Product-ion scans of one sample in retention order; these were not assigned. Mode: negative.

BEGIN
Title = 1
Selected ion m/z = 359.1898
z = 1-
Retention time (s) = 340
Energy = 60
 mass/charge    INTENSITY
=========================
      79.956          999
      92.343           84
END

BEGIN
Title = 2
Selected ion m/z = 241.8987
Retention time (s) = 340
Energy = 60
 mass/charge    INTENSITY
=========================
     103.919          999
      61.987          218
END

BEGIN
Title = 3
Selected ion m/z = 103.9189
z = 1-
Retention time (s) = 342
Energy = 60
 mass/charge    INTENSITY
=========================
     103.919          999
      87.924          262
      75.879          198
      59.083          148
END

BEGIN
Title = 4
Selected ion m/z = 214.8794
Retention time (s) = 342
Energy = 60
 mass/charge    INTENSITY
=========================
     122.893          999
      61.987          541
     144.008           58
END

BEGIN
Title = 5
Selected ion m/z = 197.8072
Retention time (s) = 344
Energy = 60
 mass/charge    INTENSITY
=========================
     162.838          999
     160.841          525
      61.987          378
     104.919          121
     103.919           54
     176.842           34
     125.845           31
END

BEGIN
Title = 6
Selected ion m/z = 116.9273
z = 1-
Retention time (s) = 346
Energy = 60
 mass/charge    INTENSITY
=========================
      99.924          999
     116.927          167
     100.924           85
END

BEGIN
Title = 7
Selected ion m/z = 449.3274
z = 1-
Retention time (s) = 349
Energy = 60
 mass/charge    INTENSITY
=========================
      92.342          999
     341.230          202
      78.957          191
      60.468          173
     291.372          171
     100.802          168
      94.732          163
      83.301          154
      59.467          153
      66.583          147
END

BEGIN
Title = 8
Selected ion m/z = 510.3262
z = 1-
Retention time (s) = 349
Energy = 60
 mass/charge    INTENSITY
=========================
      92.341          999
     255.513          600
     124.681          588
      61.987          585
     122.068          579
     165.411          574
     166.712          570
      69.927          559
      78.286          555
     212.658          552
      52.266          457
END

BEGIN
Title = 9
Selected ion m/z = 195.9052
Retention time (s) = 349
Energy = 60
 mass/charge    INTENSITY
=========================
     103.919          999
     160.841          468
      61.987          226
END

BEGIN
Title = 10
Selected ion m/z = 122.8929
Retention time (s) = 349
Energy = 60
 mass/charge    INTENSITY
=========================
     103.150          999
      80.609          940
      65.601          923
      54.291          904
END

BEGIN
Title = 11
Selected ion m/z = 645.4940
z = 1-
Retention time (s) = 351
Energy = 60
 mass/charge    INTENSITY
=========================
      92.341          999
      92.346          220
     292.843          218
      61.987          206
     158.560          205
      76.479          198
      62.412          185
      64.387          162
END

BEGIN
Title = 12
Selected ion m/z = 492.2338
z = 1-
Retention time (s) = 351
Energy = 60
 mass/charge    INTENSITY
=========================
      78.958          999
     189.092          120
     390.907          105
      81.036           94
      50.964           81
END

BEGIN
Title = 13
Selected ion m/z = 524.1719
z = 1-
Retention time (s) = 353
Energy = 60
 mass/charge    INTENSITY
=========================
      78.958          999
      61.987          159
      96.958           96
     294.234           79
     160.997           71
      76.065           68
END

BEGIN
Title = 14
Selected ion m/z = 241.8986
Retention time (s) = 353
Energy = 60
 mass/charge    INTENSITY
=========================
     103.919          999
      61.987          207
END

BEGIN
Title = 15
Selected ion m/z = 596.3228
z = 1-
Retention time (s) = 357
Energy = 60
 mass/charge    INTENSITY
=========================
     160.039          999
     132.044          280
     536.496          264
     384.103          254
     540.670          233
     391.240          233
     144.850          232
     224.972          231
END

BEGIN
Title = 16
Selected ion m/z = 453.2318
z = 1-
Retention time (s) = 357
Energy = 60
 mass/charge    INTENSITY
=========================
      96.959          999
      79.956          111
      92.341           59
END

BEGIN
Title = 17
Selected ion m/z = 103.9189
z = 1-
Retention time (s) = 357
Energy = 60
 mass/charge    INTENSITY
=========================
     103.919          999
      87.924          539
      92.340          533
      92.345          474
      50.317          228
      74.456          223
      76.853          216
END

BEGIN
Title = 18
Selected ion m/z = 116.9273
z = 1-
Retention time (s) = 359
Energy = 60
 mass/charge    INTENSITY
=========================
      99.924          999
     116.927          138
     100.925           85
END

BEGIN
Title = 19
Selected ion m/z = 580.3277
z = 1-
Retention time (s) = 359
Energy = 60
 mass/charge    INTENSITY
=========================
     116.049          999
     144.044          362
     131.036           86
     146.060           67
     373.204           61
     134.879           50
     210.269           48
     219.069           46
     119.084           43
      56.931           40
END

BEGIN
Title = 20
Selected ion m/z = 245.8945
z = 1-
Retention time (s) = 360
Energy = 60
 mass/charge    INTENSITY
=========================
      61.987          999
END

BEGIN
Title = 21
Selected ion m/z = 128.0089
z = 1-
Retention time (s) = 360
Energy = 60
 mass/charge    INTENSITY
=========================
     119.444          999
      98.205          880
END

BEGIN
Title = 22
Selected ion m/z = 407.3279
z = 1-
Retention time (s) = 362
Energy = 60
 mass/charge    INTENSITY
=========================
      92.345          999
      92.340          683
     367.019          472
     142.000          459
      65.841          435
     132.760          406
      58.716          358
END

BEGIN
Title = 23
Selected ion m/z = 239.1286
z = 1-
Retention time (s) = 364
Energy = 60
 mass/charge    INTENSITY
=========================
     101.923          999
     139.039          670
      95.049          559
      61.987          155
      53.002          114
      78.110           82
     142.185           79
      55.017           77
      76.063           75
     178.117           72
END

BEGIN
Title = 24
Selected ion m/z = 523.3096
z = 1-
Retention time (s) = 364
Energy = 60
 mass/charge    INTENSITY
=========================
      79.956          999
      96.959          387
      78.958          112
      95.951          108
      61.987           87
     253.311           76
     282.131           73
     331.739           70
     172.106           66
END

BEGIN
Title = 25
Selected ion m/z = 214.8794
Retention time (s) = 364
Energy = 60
 mass/charge    INTENSITY
=========================
     122.893          999
      61.987          585
     144.008          102
END

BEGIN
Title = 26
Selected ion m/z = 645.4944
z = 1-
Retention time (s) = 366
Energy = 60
 mass/charge    INTENSITY
=========================
      92.340          999
      92.345          951
      60.241          736
      95.303          731
      78.957          716
     121.694          713
      89.118          709
      67.778          688
     609.294          687
     107.180          671
      72.208          660
      61.389          577
END

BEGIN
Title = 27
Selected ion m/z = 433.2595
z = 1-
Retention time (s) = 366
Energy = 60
 mass/charge    INTENSITY
=========================
      92.341          999
     127.427          316
     171.538          285
      89.906          267
     183.647          267
     138.967          267
      68.232          257
      60.841          247
      64.756          210
END

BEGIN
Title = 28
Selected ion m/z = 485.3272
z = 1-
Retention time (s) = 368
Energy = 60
 mass/charge    INTENSITY
=========================
      92.341          999
      78.957          852
     163.626          851
      72.661          832
      81.364          817
      91.644          806
     123.760          757
      54.077          730
      54.145          615
END

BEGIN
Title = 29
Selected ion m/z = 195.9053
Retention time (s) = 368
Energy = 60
 mass/charge    INTENSITY
=========================
     103.919          999
     160.841          613
      61.987          204
END

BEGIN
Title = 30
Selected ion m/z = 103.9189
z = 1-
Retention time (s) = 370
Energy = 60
 mass/charge    INTENSITY
=========================
     103.919          999
      87.924          709
      83.018          127
      53.021          106
END

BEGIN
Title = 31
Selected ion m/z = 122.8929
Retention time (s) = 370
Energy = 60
 mass/charge    INTENSITY
=========================
      92.345          999
      83.299          841
      90.195          839
     116.346          831
      73.110          816
      80.690          816
      80.020          815
     120.872          809
     115.164          807
END

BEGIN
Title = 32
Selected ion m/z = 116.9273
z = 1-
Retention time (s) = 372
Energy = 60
 mass/charge    INTENSITY
=========================
      99.924          999
     116.927          127
     100.924          106
END

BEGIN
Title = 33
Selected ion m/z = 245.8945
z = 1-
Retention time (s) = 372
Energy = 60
 mass/charge    INTENSITY
=========================
      61.987          999
END

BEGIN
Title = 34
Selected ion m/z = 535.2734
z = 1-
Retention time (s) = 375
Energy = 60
 mass/charge    INTENSITY
=========================
      79.956          999
      96.959          367
      95.951          311
      83.049          285
      99.007           71
     526.629           69
     314.843           65
     520.995           63
     105.948           62
     343.071           61
     163.006           60
     202.133           59
     150.965           55
      77.061           48
END

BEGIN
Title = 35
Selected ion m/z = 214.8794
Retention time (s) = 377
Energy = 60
 mass/charge    INTENSITY
=========================
     122.893          999
      61.987          532
     144.008           65
END

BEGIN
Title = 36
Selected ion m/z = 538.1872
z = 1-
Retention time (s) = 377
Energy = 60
 mass/charge    INTENSITY
=========================
      78.958          999
      96.959          490
      79.956          112
     410.458           74
     306.059           72
     345.283           69
     441.510           67
     104.973           62
      61.886           55
END

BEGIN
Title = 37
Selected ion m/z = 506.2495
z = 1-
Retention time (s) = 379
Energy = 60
 mass/charge    INTENSITY
=========================
      78.958          999
     325.914          121
     473.557          120
      53.945           84
END

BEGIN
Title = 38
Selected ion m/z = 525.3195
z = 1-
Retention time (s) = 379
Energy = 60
 mass/charge    INTENSITY
=========================
      96.959          999
      61.987          906
     288.320          635
     356.068          609
     217.926          607
     260.903          520
     154.182          516
     151.912          500
     267.277          485
END

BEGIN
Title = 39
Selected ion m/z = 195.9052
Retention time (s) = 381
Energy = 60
 mass/charge    INTENSITY
=========================
     103.919          999
     160.841          261
      61.987          182
END

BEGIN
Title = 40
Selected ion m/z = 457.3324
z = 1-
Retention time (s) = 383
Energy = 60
 mass/charge    INTENSITY
=========================
     457.331          999
     366.010          516
     108.894          468
     331.242          465
     144.145          446
     146.109          437
END

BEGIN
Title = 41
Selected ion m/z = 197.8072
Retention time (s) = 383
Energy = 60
 mass/charge    INTENSITY
=========================
     162.838          999
     160.841          436
      61.987          263
     103.919           38
     104.919           36
END

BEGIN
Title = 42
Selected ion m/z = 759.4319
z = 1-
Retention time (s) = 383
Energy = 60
 mass/charge    INTENSITY
=========================
     521.050          999
     568.567          850
     226.789          811
     356.661          773
     396.450          756
      80.092          747
      75.008          731
      69.033          695
END

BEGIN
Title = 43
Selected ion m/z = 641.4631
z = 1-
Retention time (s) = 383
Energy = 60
 mass/charge    INTENSITY
=========================
     558.994          999
     510.681          819
     333.091          776
     194.987          758
     172.836          721
     191.891          620
      87.898          610
      69.085          595
END

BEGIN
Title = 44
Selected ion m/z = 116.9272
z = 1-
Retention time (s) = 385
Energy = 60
 mass/charge    INTENSITY
=========================
      99.924          999
     116.927          139
     100.924           98
END

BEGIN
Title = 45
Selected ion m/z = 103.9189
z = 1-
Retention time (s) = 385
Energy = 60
 mass/charge    INTENSITY
=========================
      87.924          999
     103.919          846
END

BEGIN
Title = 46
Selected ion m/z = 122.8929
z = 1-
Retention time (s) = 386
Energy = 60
 mass/charge    INTENSITY
=========================
      54.258          999
     101.177          901
      58.666          868
      56.099          831
      98.847          829
      75.574          765
      50.122          687
END

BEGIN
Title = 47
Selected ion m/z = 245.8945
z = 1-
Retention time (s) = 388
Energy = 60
 mass/charge    INTENSITY
=========================
      61.987          999
END

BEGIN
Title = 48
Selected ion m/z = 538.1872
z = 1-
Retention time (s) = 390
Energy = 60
 mass/charge    INTENSITY
=========================
      78.958          999
      96.959          192
      62.963           43
      99.924           33
END

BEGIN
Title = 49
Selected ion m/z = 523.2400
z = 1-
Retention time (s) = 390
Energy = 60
 mass/charge    INTENSITY
=========================
      61.987          999
      78.958          659
      96.959          223
     304.856           58
     294.687           56
     277.865           55
END

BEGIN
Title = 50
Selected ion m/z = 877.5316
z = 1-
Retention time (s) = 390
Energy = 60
 mass/charge    INTENSITY
=========================
      78.958          999
     817.770           76
     724.467           66
     770.086           64
     185.040           63
END

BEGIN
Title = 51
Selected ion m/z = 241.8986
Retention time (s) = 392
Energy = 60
 mass/charge    INTENSITY
=========================
     103.919          999
      61.987          208
END

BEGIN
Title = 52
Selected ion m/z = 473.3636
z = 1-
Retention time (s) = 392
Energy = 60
 mass/charge    INTENSITY
=========================
      94.979          999
     448.945          782
     163.140          770
     272.882          766
     413.302          756
      54.944          673
      54.014          662
      96.869          654
END

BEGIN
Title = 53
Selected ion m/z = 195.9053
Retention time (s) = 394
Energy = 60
 mass/charge    INTENSITY
=========================
     103.919          999
     160.841          430
      61.987          192
END

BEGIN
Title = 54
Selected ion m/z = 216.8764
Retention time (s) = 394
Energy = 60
 mass/charge    INTENSITY
=========================
     124.890          999
      61.987          927
     127.869           47
     123.894           46
     104.948           36
      61.944           33
      52.957           31
END

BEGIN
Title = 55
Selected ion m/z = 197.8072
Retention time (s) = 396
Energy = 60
 mass/charge    INTENSITY
=========================
     162.838          999
     160.841          347
      61.987          309
     103.919           92
     104.919           42
END

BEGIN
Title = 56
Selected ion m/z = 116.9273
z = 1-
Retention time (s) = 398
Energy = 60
 mass/charge    INTENSITY
=========================
      99.924          999
     116.927          150
     100.925          104
END

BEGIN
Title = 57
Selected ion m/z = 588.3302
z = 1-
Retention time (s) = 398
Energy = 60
 mass/charge    INTENSITY
=========================
      78.957          999
      92.345          568
      92.340          482
     540.339          260
     145.365          242
     122.510          240
      73.848          228
      54.005          228
END

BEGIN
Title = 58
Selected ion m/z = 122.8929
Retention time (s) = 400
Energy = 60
 mass/charge    INTENSITY
=========================
      92.341          999
      67.532          265
      57.458          243
      55.210          210
END

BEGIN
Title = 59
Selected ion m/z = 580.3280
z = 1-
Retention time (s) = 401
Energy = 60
 mass/charge    INTENSITY
=========================
     116.049          999
     144.044          581
     131.036          233
     146.060          231
     521.091           44
     278.967           37
      87.984           35
     168.207           35
     367.191           34
END

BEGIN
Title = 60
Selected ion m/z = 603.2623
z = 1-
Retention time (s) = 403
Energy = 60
 mass/charge    INTENSITY
=========================
      61.987          999
     477.996          831
     340.979          803
     117.866          735
END

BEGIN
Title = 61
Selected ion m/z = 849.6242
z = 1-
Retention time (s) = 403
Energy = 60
 mass/charge    INTENSITY
=========================
     457.328          999
     722.923          744
     118.055          714
     106.936          649
      69.033          620
END

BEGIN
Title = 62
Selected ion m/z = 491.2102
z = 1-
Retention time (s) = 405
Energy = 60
 mass/charge    INTENSITY
=========================
     116.927          999
      99.924          928
      61.987          463
     103.919          344
     115.919          124
      87.924          114
      74.952           81
     445.206           76
     173.983           65
     471.181           65
     240.770           64
     367.185           59
     141.847           57
END

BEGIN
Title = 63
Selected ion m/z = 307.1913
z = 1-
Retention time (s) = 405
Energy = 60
 mass/charge    INTENSITY
=========================
      57.033          999
      67.017           69
     151.181           35
      87.917           32
     135.178           32
END

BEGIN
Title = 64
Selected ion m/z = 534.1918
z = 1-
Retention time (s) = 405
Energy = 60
 mass/charge    INTENSITY
=========================
      92.344          999
      61.987          855
      75.444          253
     177.703          246
      81.415          214
     102.724          209
      86.380          207
      59.511          194
      53.705          191
     115.836          185
      51.751          181
      51.300          171
END

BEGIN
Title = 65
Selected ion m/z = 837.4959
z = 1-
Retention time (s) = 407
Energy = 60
 mass/charge    INTENSITY
=========================
      92.342          999
     632.589          519
     560.519          494
     250.531          492
      74.516          491
     134.287          448
      61.716          434
     167.400          412
      60.467          400
      79.359          399
END

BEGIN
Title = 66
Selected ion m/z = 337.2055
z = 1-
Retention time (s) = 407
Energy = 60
 mass/charge    INTENSITY
=========================
      96.959          999
      79.956          101
     319.089           37
     333.328           31
     289.099           30
END

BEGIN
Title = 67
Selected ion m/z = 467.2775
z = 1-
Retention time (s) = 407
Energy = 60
 mass/charge    INTENSITY
=========================
      78.958          999
END

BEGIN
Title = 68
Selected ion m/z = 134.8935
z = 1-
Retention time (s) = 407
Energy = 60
 mass/charge    INTENSITY
=========================
      99.924          999
     134.893          465
     100.925           79
     132.168           34
END

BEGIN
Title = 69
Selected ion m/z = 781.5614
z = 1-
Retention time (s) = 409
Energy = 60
 mass/charge    INTENSITY
=========================
     399.345          999
      69.033          957
     541.876          930
     304.195          826
     342.150          803
      99.042          743
      64.884          717
END

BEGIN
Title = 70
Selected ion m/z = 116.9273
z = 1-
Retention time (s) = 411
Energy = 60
 mass/charge    INTENSITY
=========================
      99.924          999
     116.927          138
     100.924           98
END

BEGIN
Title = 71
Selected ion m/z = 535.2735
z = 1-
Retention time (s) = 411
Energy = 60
 mass/charge    INTENSITY
=========================
      96.959          999
      79.956          425
      95.951          116
     320.374           87
     424.243           86
      62.995           67
      59.012           59
END

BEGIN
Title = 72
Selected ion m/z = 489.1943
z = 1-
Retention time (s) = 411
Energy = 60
 mass/charge    INTENSITY
=========================
     430.349          999
      72.105          861
     133.030          854
     100.018          851
      67.024          805
END

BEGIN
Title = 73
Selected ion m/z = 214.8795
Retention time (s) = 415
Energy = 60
 mass/charge    INTENSITY
=========================
     122.893          999
      61.987          630
     144.008          111
END

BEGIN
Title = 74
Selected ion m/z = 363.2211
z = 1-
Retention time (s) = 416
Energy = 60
 mass/charge    INTENSITY
=========================
      96.959          999
      79.956          152
END

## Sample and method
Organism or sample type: Rattus norvegicus
Acquired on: Thermo Q Exactive Orbitrap
Treatment: normal saline (CCl4 model control)
Health: CCl4-induced liver fibrosis
Material: feces
Time: 2 weeks
Sample: concentration: 0.90%
Data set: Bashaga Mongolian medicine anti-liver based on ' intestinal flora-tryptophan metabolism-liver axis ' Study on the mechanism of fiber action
